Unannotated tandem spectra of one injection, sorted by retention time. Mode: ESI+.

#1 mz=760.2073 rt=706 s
m/z 167.057=43, 207.034=117, 223.066=484, 224.067=121, 225.046=291, 226.044=53, 267.002=137, 281.054=407, 282.057=65, 285.012=308, 286.013=71, 287.008=49, 297.084=121, 299.064=599, 300.064=137, 301.060=81, 341.019=150, 342.017=41, 355.070=1000, 356.072=346, 357.068=149, 359.031=195, 360.029=83, 361.025=64, 371.100=128, 373.092=62, 429.089=118, 430.093=60.

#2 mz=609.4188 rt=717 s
m/z 369.206=44, 441.226=38, 609.414=1000.

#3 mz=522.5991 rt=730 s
m/z 298.346=46, 520.580=110, 522.593=1000.

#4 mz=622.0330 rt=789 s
m/z 393.967=29, 415.975=22, 455.989=23, 475.993=36, 477.995=30, 540.003=166, 558.018=50, 622.029=1000.

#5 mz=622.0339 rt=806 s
m/z 267.945=14, 269.939=14, 274.934=17, 287.949=12, 289.946=27, 290.932=17, 311.951=9, 329.963=11, 331.956=33, 333.952=11, 349.967=9, 351.962=24, 352.955=9, 373.967=12, 393.971=37, 395.969=11, 411.984=9, 413.977=23, 415.974=26, 455.990=34, 457.985=12, 475.993=42, 477.990=59, 478.981=10, 540.003=143, 541.005=19, 558.016=40, 622.029=1000.

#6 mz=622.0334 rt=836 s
m/z 125.992=9, 245.941=10, 267.944=8, 269.939=16, 274.932=10, 287.951=11, 289.944=14, 290.928=13, 291.941=12, 309.960=8, 311.950=8, 331.955=34, 333.950=9, 349.962=9, 351.961=23, 373.964=9, 393.971=43, 395.965=9, 413.979=27, 415.971=20, 455.988=32, 457.985=12, 475.995=30, 477.987=70, 540.004=138, 541.006=20, 558.013=48, 622.029=1000.

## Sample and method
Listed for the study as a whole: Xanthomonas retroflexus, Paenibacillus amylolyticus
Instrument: microTOF LC
This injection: medium: 50% tryptic soy agar; extract: pooled methanol, butanol and ethyl acetate; time: 48 h
Dataset: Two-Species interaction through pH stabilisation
